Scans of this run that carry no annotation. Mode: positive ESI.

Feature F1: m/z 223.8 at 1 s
m/z,Relative (%)
200.8,100
200.2,15
168.1,12
205.1,8
97.0,5
206.2,5
153.1,4
180.0,3
178.2,3
224.0,3

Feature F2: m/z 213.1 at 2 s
m/z,Relative (%)
195.0,100
177.2,47
167.2,39
189.9,26
135.0,23
159.0,21
121.0,19
95.0,18
208.9,18
185.0,16
169.3,14
157.1,14
175.8,13
187.1,13
81.0,11
100.9,11
150.8,10
129.2,9
115.1,8
141.0,8
136.8,8
82.9,6
192.8,6
123.0,6
153.9,6
165.4,6
83.9,5

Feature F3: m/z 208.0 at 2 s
m/z,Relative (%)
185.1,100
152.0,87
189.8,48
105.0,47
202.0,32
179.7,31
100.0,30
166.9,30
146.5,29
148.0,22
167.6,22
181.2,18
122.1,18
97.1,15
163.7,15
89.1,14
202.8,10
81.1,8
136.9,8
128.1,6
78.9,6
109.9,5

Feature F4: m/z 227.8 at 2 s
m/z,Relative (%)
135.1,100
191.2,64
158.0,47
204.5,46
172.3,42
209.1,36
186.9,31
192.3,31
129.8,30
149.2,27
81.0,24
211.2,23
183.1,23
210.3,20
153.3,18
155.6,16
199.4,15
99.0,14
109.0,14
97.0,13
169.1,13
184.2,13
95.0,12
159.0,11
159.8,11
84.9,11
182.2,11
165.2,9

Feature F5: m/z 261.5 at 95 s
m/z,Relative (%)
243.1,100
232.9,66
244.2,56
192.9,31
237.9,25
261.3,24
251.6,23
238.9,23
219.7,23
217.4,17
205.2,16
201.2,16
256.3,16
172.9,15
189.0,13
250.6,13
221.6,11
133.1,9
147.1,8
163.1,8
178.0,8
154.2,7
202.1,7
149.1,7
112.8,7
134.9,7
229.1,7
215.2,6

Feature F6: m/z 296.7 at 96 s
m/z,Relative (%)
273.4,100
268.6,46
229.0,26
269.5,20
237.1,20
255.8,20
285.7,18
167.2,18
278.3,17
188.9,13
274.1,13
281.0,12
159.0,11
286.7,11
222.2,10
278.9,10
226.3,9
238.6,9
161.1,8
228.1,7
233.3,6
164.9,6
259.5,6
246.5,6
266.7,5
227.1,4
98.8,4
200.2,4

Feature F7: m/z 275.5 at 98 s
m/z,Relative (%)
247.6,100
188.1,80
207.0,63
252.7,48
264.1,45
251.7,35
91.1,34
219.2,33
197.0,29
108.9,29
231.8,28
193.1,25
266.5,24
233.6,21
261.8,21
202.9,21
270.1,20
217.1,19
269.3,16
133.8,15
230.9,15
178.8,15
260.6,15
135.3,15
230.1,13
175.0,13
246.3,13
239.4,13

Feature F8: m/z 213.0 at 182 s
m/z,Relative (%)
195.2,100
177.2,69
121.0,32
109.1,25
154.3,23
167.1,22
81.1,19
95.1,15
82.8,13
85.1,12
97.3,11
210.1,9
181.2,8
157.2,6
171.0,5
113.0,5
153.3,5
169.1,5
165.2,4
139.3,4
143.4,4
71.3,4
168.3,3
134.9,3

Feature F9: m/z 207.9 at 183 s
m/z,Relative (%)
184.9,100
148.2,70
161.9,19
152.0,16
105.0,16
189.1,15
178.3,15
122.9,14
150.0,12
146.1,10
192.0,9
80.9,7
190.3,7
186.8,7
179.1,7
164.1,6
200.6,6
115.8,6
96.1,6
101.1,5
180.2,5
84.8,4
172.2,4
133.3,4
131.2,4
183.6,3

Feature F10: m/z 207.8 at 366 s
m/z,Relative (%)
184.9,100
180.1,48
148.0,44
152.0,33
105.1,28
122.0,22
140.1,18
189.2,17
151.0,16
164.9,13
137.4,12
146.0,12
109.1,11
154.1,9
178.0,9
167.3,9
183.8,8
202.6,8
162.3,8
121.0,7
130.6,7
205.3,5
190.2,5
135.0,5
90.2,5
164.0,4

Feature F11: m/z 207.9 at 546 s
m/z,Relative (%)
151.9,100
184.9,68
180.0,65
105.1,52
148.3,47
197.5,31
162.9,29
134.8,23
184.2,19
198.6,17
190.4,17
86.0,15
179.1,13
94.9,11
149.7,11
123.3,10
189.6,9
146.0,9
207.9,8
180.8,8
122.2,7
69.1,6
133.3,6
145.0,5

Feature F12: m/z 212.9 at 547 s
m/z,Relative (%)
177.1,100
195.1,87
95.1,45
183.2,37
113.0,26
184.9,25
167.2,23
151.1,21
169.5,20
107.2,17
157.0,17
156.2,16
121.3,14
135.6,14
144.1,13
66.9,13
81.1,10
138.1,7
195.8,7
171.4,7
212.9,6
149.0,6
134.8,6
181.9,6
122.0,5
130.3,5
122.9,4
85.3,4

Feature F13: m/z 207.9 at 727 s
m/z,Relative (%)
147.9,100
202.8,92
179.4,81
185.0,78
199.1,78
204.8,56
105.0,53
166.2,41
182.6,40
190.1,32
151.9,28
123.1,21
175.2,21
148.6,19
134.3,18
110.3,18
136.9,16
71.7,13
149.3,12
80.9,12
191.3,12

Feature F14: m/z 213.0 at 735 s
m/z,Relative (%)
195.1,100
177.2,52
131.0,28
169.9,16
171.1,14
95.0,14
139.5,13
160.9,11
134.0,11
185.3,9
81.3,8
98.9,7
114.1,7
198.1,7
94.2,6
108.8,6
101.0,5
84.6,4
90.8,4
107.2,4
189.9,4

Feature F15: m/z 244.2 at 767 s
m/z,Relative (%)
226.2,100
227.1,16
146.0,8
216.2,6
175.9,6
180.6,3

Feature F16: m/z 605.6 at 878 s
m/z,Relative (%)
379.2,100
492.2,29
266.1,27
469.4,23
587.2,14
380.4,10
323.0,10
196.2,10
468.8,9
255.1,8
569.1,8
536.8,8
332.7,7
462.9,6
587.9,6
238.0,5
285.5,5
329.2,5
560.3,5
433.1,4
529.0,3

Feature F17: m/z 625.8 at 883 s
m/z,Relative (%)
557.4,100
489.4,76
558.0,54
490.0,43
322.8,15
340.1,6
560.3,5
470.0,4
323.4,4
453.2,4
476.3,4

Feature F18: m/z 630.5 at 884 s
m/z,Relative (%)
494.4,100
493.4,61
492.4,16
495.5,11

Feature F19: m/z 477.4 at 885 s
m/z,Relative (%)
364.1,100
363.1,34
251.0,34
250.0,30
223.3,8
222.1,7
341.1,6
340.1,3
196.1,3

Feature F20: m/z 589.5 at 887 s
m/z,Relative (%)
363.1,100
476.2,33
453.2,32
250.0,32
340.1,18
222.1,8
196.1,7
255.1,7

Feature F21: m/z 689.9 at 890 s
m/z,Relative (%)
629.4,100
644.3,78
651.3,57
630.8,21
631.6,8
554.0,6
621.9,6
666.5,4
520.4,3

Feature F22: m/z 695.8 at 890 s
m/z,Relative (%)
660.4,100
627.8,41
659.3,35
623.5,20
658.3,13
649.3,12
341.0,9
678.4,9
675.6,6
652.6,5

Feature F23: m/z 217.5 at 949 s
m/z,Relative (%)
199.2,100
155.0,83
161.1,69
129.5,47
80.8,43
190.0,41
147.0,40
172.9,40
200.1,35
160.2,31
172.1,30
105.0,27
122.9,24
203.2,18
157.1,15
119.2,13
194.0,12
83.0,12
140.9,12
143.3,11
189.3,11
202.4,10
182.1,10
93.0,10
135.1,10
176.1,9
214.5,9
188.2,9

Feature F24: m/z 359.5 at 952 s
m/z,Relative (%)
341.4,100
299.3,26
217.3,16
342.3,14
185.1,12
191.4,9
350.9,6
303.2,6
309.3,5
289.0,5
234.3,5
173.1,4
192.4,3

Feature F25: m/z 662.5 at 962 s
m/z,Relative (%)
492.4,100
604.3,37
493.4,26
626.4,13
326.2,11
605.4,9
531.2,9
598.5,5
627.4,4
333.2,4

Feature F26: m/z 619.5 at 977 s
m/z,Relative (%)
483.1,100
442.7,25
367.1,25
425.6,21
473.1,9
482.5,6
559.3,6
476.3,4

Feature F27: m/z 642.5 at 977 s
m/z,Relative (%)
379.3,100
492.4,33
610.4,26
380.2,20
624.5,13
490.4,11
611.5,9
493.5,9
286.2,8
529.4,6
430.4,6
461.5,5
625.6,4
348.3,4
491.4,3
511.4,3

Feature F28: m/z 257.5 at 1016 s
m/z,Relative (%)
87.9,100
88.9,45
257.2,24
102.0,16
103.1,11
85.0,7
213.4,6
90.0,5
212.5,3

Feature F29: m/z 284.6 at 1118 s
m/z,Relative (%)
88.1,100
101.9,32
266.2,14
284.5,9
89.2,8
240.2,7
85.1,4
242.0,4
238.5,3
267.6,3

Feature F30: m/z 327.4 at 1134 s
m/z,Relative (%)
250.9,100
233.0,54
309.0,32
130.1,30
221.2,26
309.7,24
284.2,22
190.8,17
261.1,17
153.0,14
291.2,14
197.2,13
160.2,12
257.0,12
99.7,12
185.3,10
245.3,10
174.7,9
267.0,8
227.0,8
233.9,7
310.4,7
298.1,6
228.3,5

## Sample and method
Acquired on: LTQ Advantage Max spectrometer
Method: LTQ Advantage Max
Run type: standard
Project: Cyanobacteria, secondary metabolites
